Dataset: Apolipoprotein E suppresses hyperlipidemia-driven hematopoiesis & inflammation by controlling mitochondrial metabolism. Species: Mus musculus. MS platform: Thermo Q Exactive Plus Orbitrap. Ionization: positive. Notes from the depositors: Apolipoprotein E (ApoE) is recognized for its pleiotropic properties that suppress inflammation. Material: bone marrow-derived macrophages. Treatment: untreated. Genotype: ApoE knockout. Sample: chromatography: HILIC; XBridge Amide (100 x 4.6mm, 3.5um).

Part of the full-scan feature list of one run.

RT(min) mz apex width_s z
6.47 146.1174 5.4e5 10 -
6.47 146.1650 3.3e5 17 -
6.47 186.9952 2.9e5 22 -
6.47 166.0511 1.8e5 45 -
6.47 268.1038 1.4e5 26 -
6.47 223.0580 1.3e5 48 -
6.47 278.9555 1.3e5 34 -
6.47 262.9815 8.0e4 22 -
6.47 239.9773 7.0e4 20 -
6.47 122.9642 6.9e4 19 -
6.47 207.0778 6.7e4 41 -
6.47 180.9781 6.5e4 32 -
6.47 242.0526 5.7e4 29 -
6.50 136.9401 7.8e5 33 -
6.50 222.0047 5.7e5 36 -
6.50 146.0187 4.7e5 33 -
6.50 202.9691 3.6e5 24 -
6.50 237.9786 2.5e5 34 -
6.50 218.9430 2.4e5 26 -
6.50 199.9988 2.2e5 41 -
6.50 760.6288 1.1e5 15 -
6.50 208.0747 9.0e4 48 -
6.50 247.0037 8.8e4 24 -
6.50 161.9925 6.2e4 17 -
6.53 136.0480 8.8e5 15 -
6.53 152.0219 7.9e5 14 -
6.53 159.0275 9.4e4 15 -
6.53 782.1861 7.2e4 10 -
6.56 172.1191 1.0e6 10 -
6.56 182.0316 2.2e5 46 -
6.56 260.1854 1.9e5 21 -
6.56 175.0014 1.9e5 14 -
6.56 206.0272 1.4e5 34 -
6.56 151.0711 1.4e5 15 -
6.56 177.0744 1.0e5 14 -
6.56 763.3753 1.0e5 10 -
6.56 185.0211 8.3e4 43 -
6.56 124.0238 6.8e4 39 -
6.56 224.1489 6.2e4 9 -
6.58 227.1248 7.7e5 12 -
6.58 137.0456 5.2e5 17 -
6.58 150.1123 1.7e5 20 -
6.58 240.0274 1.2e5 45 -
6.58 191.0078 9.4e4 14 -
6.58 196.9521 9.1e4 29 -
6.61 770.2427 7.2e4 15 -
6.61 393.2853 6.0e4 26 -
6.61 780.9199 5.9e4 14 -
6.61 86.0712 5.9e4 7 -
6.67 380.2553 9.2e4 7 -
6.70 199.0387 2.6e5 45 -
6.70 100.1119 1.4e5 22 -
6.70 115.0631 9.4e4 15 -
6.70 204.1227 4.6e4 10 -
6.73 116.1068 9.0e4 14 -
6.73 202.9938 5.3e4 8 -
6.73 218.0332 4.3e4 14 -
6.75 199.0010 9.9e5 39 -
6.75 241.0492 7.0e5 38 -
6.75 206.0772 6.7e5 50 -
6.75 200.0227 4.7e5 32 -
6.75 200.9964 3.8e5 38 -
6.75 183.0612 3.3e5 41 -
6.75 214.0877 1.4e5 15 -
6.75 397.1259 1.3e5 36 -
6.75 184.0452 1.2e5 38 -
6.75 240.0653 1.0e5 41 -
6.75 65.0192 9.0e4 46 -
6.75 245.0992 8.5e4 14 -
6.75 111.0915 8.2e4 35 -
6.75 272.1853 7.4e4 14 -
6.75 190.1435 5.8e4 15 -
6.75 110.0711 5.7e4 50 -
6.75 66.0339 4.0e4 45 -
6.78 101.0708 5.7e5 38 -
6.78 96.9216 4.1e5 12 -
6.78 140.0015 3.0e5 39 -
6.78 225.0717 2.9e5 34 -
6.78 80.9477 2.0e5 14 -
6.78 224.0877 1.5e5 48 -
6.78 98.9186 1.2e5 12 -
6.78 100.0755 9.4e4 12 -
6.78 102.1276 9.1e4 10 -
6.78 438.2047 8.1e4 8 -
6.78 121.9742 7.5e4 28 -
6.78 257.0990 7.4e4 10 -
6.78 114.8925 7.3e4 39 -
6.78 82.9448 6.4e4 29 -
6.78 126.0772 5.9e4 15 -
6.78 134.0710 5.1e4 15 -
6.78 228.1954 5.1e4 19 -
6.78 96.0555 5.0e4 22 -
6.78 228.2319 4.4e4 42 -
6.78 310.1311 4.3e4 17 -
6.81 194.1173 2.5e5 31 -
6.81 127.0725 2.4e5 12 -
6.81 139.0500 2.0e5 15 -
6.81 229.1043 1.9e5 22 -
6.81 170.1285 1.6e5 40 -
6.81 175.1074 1.3e5 19 -
6.81 243.1335 1.2e5 12 -
6.81 224.1489 1.1e5 15 -
6.81 235.1171 7.1e4 10 -
6.81 282.1906 4.6e4 15 -
6.81 182.0809 4.5e4 14 -
6.84 124.0868 2.5e5 62 -
6.84 252.1437 9.3e4 14 -
6.84 215.9829 6.3e4 15 -
6.84 334.2216 5.9e4 9 -
6.84 134.0598 5.1e4 14 -
6.84 121.0394 5.1e4 7 -
6.84 122.0962 4.7e4 26 -
6.84 62.0602 4.5e4 35 -
6.84 86.0599 3.7e4 28 -
6.87 247.1663 6.9e5 31 -
6.87 302.1955 4.7e5 10 1
6.87 196.0772 3.1e5 15 -
6.87 152.0704 2.3e5 26 -
6.87 186.0578 1.7e5 46 -
6.87 113.1072 1.7e5 28 -
6.87 209.9869 1.6e5 30 -
6.87 195.0809 7.4e4 14 -
6.87 207.1225 7.0e4 15 -
6.87 162.1123 5.4e4 14 -
6.87 266.1050 5.2e4 14 -
6.87 125.0820 4.2e4 23 -
6.87 180.1016 3.4e4 12 -
6.90 194.0094 1.4e5 40 -
6.90 172.1693 1.3e5 7 -
6.90 196.0066 1.0e5 69 -
6.90 168.9605 7.7e4 19 -
6.90 152.9829 4.2e4 26 -
6.92 228.0975 2.0e5 17 -
6.92 211.9840 1.1e5 30 -
6.92 170.1173 6.0e4 24 -
6.95 170.9574 4.0e4 23 -
6.98 199.1803 3.7e5 9 -
6.98 528.1796 5.0e4 14 -
6.98 803.5170 4.3e4 12 -
6.98 419.3149 3.9e4 21 -
6.98 61.0398 3.5e4 26 -
6.98 154.9800 3.4e4 14 -
7.01 185.1646 5.7e5 9 -
7.01 112.0504 2.6e5 17 -
7.01 188.1279 8.1e4 26 -
7.01 344.2272 4.7e4 30 -
7.01 88.1120 3.3e4 12 -
7.01 142.0861 2.9e4 14 -
7.04 244.1541 9.0e4 16 -
7.04 399.1213 5.3e4 24 -
7.04 772.3419 4.9e4 10 -
7.07 240.1438 2.3e5 28 -
7.07 716.0230 1.3e5 54 -
7.07 739.9855 5.8e4 48 -
7.07 223.1175 4.3e4 12 -
7.10 146.1174 4.5e4 14 -
7.10 208.1621 3.9e4 28 -
7.10 740.4297 3.9e4 14 -
7.10 214.2527 3.5e4 30 -
7.16 733.9947 2.2e5 55 -
7.16 718.0198 1.5e5 55 -
7.16 198.1599 1.3e5 9 -
7.19 118.1225 4.6e5 9 -
7.19 99.0916 4.6e4 7 -
7.19 73.0760 4.0e4 21 -
7.27 232.1541 9.2e5 16 1
7.27 134.1174 5.1e5 9 -
7.27 729.9993 9.6e4 52 -
7.27 714.0267 5.2e4 50 -
7.27 875.5650 4.5e4 12 -
7.27 773.3204 4.2e4 14 -
7.30 130.0974 2.2e5 9 -
7.30 737.9883 1.3e5 57 -
7.33 425.1372 4.1e5 9 1
7.33 146.0599 4.9e4 9 -
7.36 74.0712 2.3e5 9 -
7.36 116.1069 9.6e4 10 -
7.36 471.5562 8.3e4 31 -
7.39 188.0703 6.3e5 16 1
7.39 166.0804 1.6e5 9 -
7.39 196.1178 9.5e4 16 -
7.39 500.0540 6.6e4 9 -
7.39 869.0763 6.4e4 17 -
7.39 179.0912 5.2e4 12 -
7.39 159.0915 4.8e4 14 -
7.42 554.0560 4.5e5 35 -
7.42 207.1126 3.4e5 15 -
7.42 287.0436 1.7e5 38 -
7.42 603.0648 1.6e5 35 -
7.42 720.0168 1.1e5 52 -
7.42 708.0713 9.8e4 35 -
7.42 167.0829 7.3e4 22 -
7.42 344.0407 6.9e4 40 -
7.42 60.0639 6.6e4 43 -
7.42 130.1589 6.5e4 57 -
7.45 550.0627 3.0e5 33 -
7.45 445.0544 2.2e5 17 -
7.45 604.0635 1.6e5 28 -
7.45 395.0469 1.6e5 36 -
7.45 418.5528 1.2e5 33 -
7.45 144.0807 9.7e4 19 -
7.45 118.0650 8.1e4 14 -
7.45 452.0441 7.4e4 16 -
7.45 392.0510 6.3e4 28 -
7.45 276.1803 5.9e4 14 -
7.45 190.0861 5.8e4 7 -
7.45 130.0650 5.3e4 10 -
7.48 712.0657 9.5e5 33 -
7.48 721.0530 7.8e5 35 -
7.48 716.0591 7.3e5 29 -
7.48 499.0563 6.7e5 36 -
7.48 552.0596 6.0e5 31 -
7.48 336.0526 4.2e5 38 -
7.48 104.1184 3.8e5 5 -
7.48 718.0565 3.4e5 36 -
7.48 342.0437 3.1e5 35 -
7.48 104.1454 2.8e5 9 -
7.48 442.0590 2.4e5 36 1
7.48 606.0612 2.2e5 35 -
7.48 495.0622 2.1e5 29 -
7.48 608.0579 2.0e5 26 -
7.48 447.0514 1.6e5 31 -
7.48 720.0531 1.5e5 35 -
7.48 83.0614 1.4e5 22 -
7.48 870.0759 1.4e5 17 -
7.48 339.0478 1.2e5 28 -
7.48 104.1288 1.1e5 5 -
7.48 664.0562 7.9e4 28 -
7.48 337.0506 7.8e4 21 -
7.48 553.5573 7.7e4 26 -
7.48 83.0628 7.1e4 43 -
7.48 470.5566 6.9e4 14 -
7.48 364.5510 6.4e4 28 -
7.48 421.5485 5.0e4 17 -
7.48 149.0597 4.9e4 14 -
7.50 105.1039 9.6e5 9 -
7.50 226.0908 6.1e5 10 -
7.50 88.0756 5.0e5 9 -
7.50 177.0433 2.7e5 36 -
7.50 731.9976 2.2e5 57 -
7.50 609.0557 1.8e5 28 1
7.50 225.0944 1.5e5 9 -
7.50 389.0558 1.5e5 31 -
7.50 192.1205 1.4e5 7 -
7.50 76.0756 1.4e5 9 -
7.50 86.0599 1.3e5 12 -
7.50 419.5513 1.1e5 28 -
7.50 358.2065 9.1e4 10 -
7.50 552.5587 8.6e4 19 -
7.50 341.0448 6.1e4 31 -
7.50 268.1380 5.2e4 7 -
7.50 79.8932 5.2e4 33 -
7.50 78.5628 4.9e4 23 -
7.50 312.5465 4.7e4 24 -
7.53 104.1121 6.3e5 9 -
7.53 60.0809 4.1e5 9 -
7.53 250.1275 9.8e4 7 -
7.53 711.1322 9.0e4 33 -
7.53 722.0144 7.6e4 48 -
7.53 473.5533 6.8e4 35 -
7.53 232.0432 4.2e4 19 -
7.56 460.1198 4.9e5 8 1
7.56 551.0613 3.7e5 35 -
7.56 393.0499 2.7e5 35 -
7.56 871.0743 1.5e5 28 -
7.56 713.1290 1.1e5 28 -
7.56 715.1122 7.3e4 24 -
7.56 311.5478 7.1e4 19 -
7.56 714.5621 7.0e4 15 -
7.59 338.0496 9.8e5 35 -
7.59 446.0531 8.0e5 36 -
7.59 79.2286 5.2e5 35 -
7.59 448.0501 4.9e5 35 -
7.59 79.0067 4.3e5 35 -
7.59 302.1957 4.2e5 15 1
7.59 79.4505 4.0e5 36 -
7.59 179.0403 3.2e5 35 -
7.59 79.2273 2.7e5 36 -
7.59 874.0706 2.5e5 28 1
7.59 873.0725 2.5e5 29 -
7.59 660.0619 2.4e5 33 -
7.59 872.0728 2.2e5 28 -
7.59 79.6724 2.2e5 33 -
7.59 723.0500 2.0e5 35 -
7.59 78.7848 2.0e5 35 -
7.59 314.1804 1.3e5 12 -
7.59 656.0676 1.1e5 28 -
7.59 505.0471 9.5e4 26 -
7.59 174.1122 9.3e4 17 -
7.59 472.5543 9.1e4 29 -
7.59 417.5545 8.2e4 35 -
7.59 79.8943 8.0e4 29 -
7.59 397.0440 6.1e4 26 -
7.59 289.0408 5.3e4 35 -
7.62 340.0466 7.8e5 33 -
7.62 444.0561 6.8e5 35 -
7.62 501.0533 5.4e5 29 -
7.62 553.0584 5.2e5 35 -
7.62 497.0593 5.0e5 35 -
7.62 555.0544 3.7e5 31 1
7.62 607.0592 3.6e5 29 -
7.62 605.0621 3.1e5 35 -
7.62 503.0502 2.9e5 28 -
7.62 391.0528 2.9e5 31 -
7.62 285.0465 2.4e5 36 -
7.62 79.0054 2.2e5 35 -
7.62 658.0641 2.2e5 28 -
7.62 79.4492 2.2e5 36 -
7.62 450.0472 2.1e5 28 -
7.62 283.0496 1.9e5 35 -
7.62 662.0586 1.5e5 36 -
7.62 79.6710 1.1e5 35 -
7.62 420.5498 1.1e5 17 -
7.62 78.7835 1.0e5 35 -
7.62 272.1853 1.0e5 36 -
7.62 181.0372 9.9e4 36 -
7.62 124.0391 7.6e4 15 -
7.62 611.0508 6.8e4 24 -
7.65 148.0602 5.5e5 12 -
7.65 735.9915 1.8e5 59 -
7.65 159.0762 1.4e5 20 -
7.65 173.0919 8.8e4 25 -
7.65 365.5499 7.7e4 7 -
7.65 137.0457 6.8e4 10 -
7.65 192.1016 6.4e4 12 -
7.67 130.0498 7.5e5 14 -
7.67 147.0762 6.0e5 17 -
7.67 128.0705 5.4e5 30 -
7.67 171.0762 1.8e5 14 -
7.67 174.0760 9.0e4 15 -
7.67 114.0549 6.4e4 12 -
7.70 134.0268 7.0e5 7 -
7.70 253.1279 5.4e5 7 -
7.70 134.1174 4.7e5 12 -
7.70 136.0616 3.7e5 64 -
7.70 144.0654 3.0e5 17 -
7.70 217.0816 2.6e5 7 -
7.70 158.0810 2.3e5 25 -
7.70 129.0658 1.4e5 34 -
7.70 76.0392 1.4e5 79 -
7.70 120.0655 1.2e5 37 -
7.70 180.1016 1.0e5 12 -
7.70 188.1280 8.7e4 34 -
7.70 103.9550 8.0e4 24 -
7.70 348.2009 6.6e4 12 -
7.70 156.9587 5.6e4 27 -
7.70 232.1541 5.4e4 12 -
7.73 275.1097 3.8e5 8 -
7.73 189.0575 2.6e5 8 -
7.73 292.1750 1.9e5 7 -
7.73 155.0699 1.4e5 24 -
7.73 151.0963 1.2e5 105 -
7.73 188.0915 1.1e5 15 -
7.73 226.1070 1.0e5 12 -
7.73 223.1172 1.0e5 7 -
7.73 276.1801 8.3e4 10 -
7.73 185.0918 7.4e4 8 -
7.73 216.1228 6.8e4 19 -
7.73 161.0918 6.1e4 7 -
7.73 201.1120 4.6e4 14 -
7.76 244.0925 9.2e5 8 -
7.76 104.0705 6.1e5 72 -
7.76 190.1071 4.7e5 18 -
7.76 172.0965 3.2e5 24 -
7.76 112.0504 3.0e5 8 -
7.76 152.0703 2.1e5 42 -
7.76 131.0814 1.3e5 93 -
7.76 182.0807 1.2e5 20 -
7.76 132.0657 1.2e5 32 -
7.76 228.1955 9.8e4 25 -
7.76 217.0680 8.0e4 12 -
7.76 170.1173 7.0e4 8 -
7.76 256.1751 6.5e4 66 -
7.76 159.0915 6.3e4 8 -
7.76 140.0703 5.7e4 12 -
7.79 258.0735 1.0e6 8 -
7.79 132.1084 4.8e5 17 -
7.79 243.1335 3.4e5 17 -
7.79 132.0830 2.6e5 8 -
7.79 132.0910 2.1e5 15 -
7.79 132.1129 2.0e5 13 -
7.79 324.0909 1.5e5 7 -
7.79 84.0573 1.1e5 84 -
7.79 132.1341 1.0e5 8 -
7.79 196.0967 9.2e4 10 -
7.79 122.0963 6.6e4 62 -
7.79 96.0443 5.8e4 49 -
7.79 232.1175 5.4e4 14 -
7.81 247.0575 4.9e5 10 -
7.81 132.1185 2.3e5 10 -
7.81 132.0774 1.7e5 20 -
7.81 248.1695 1.2e5 56 -
7.81 200.0075 1.2e5 17 -
7.81 132.1433 7.7e4 7 -
7.81 219.1359 6.4e4 10 -
7.81 344.2270 6.3e4 39 -
7.81 147.1127 5.3e4 22 -
7.84 90.0912 1.1e6 7 -
7.84 202.1071 6.4e5 10 -
7.84 175.1075 6.1e5 22 -
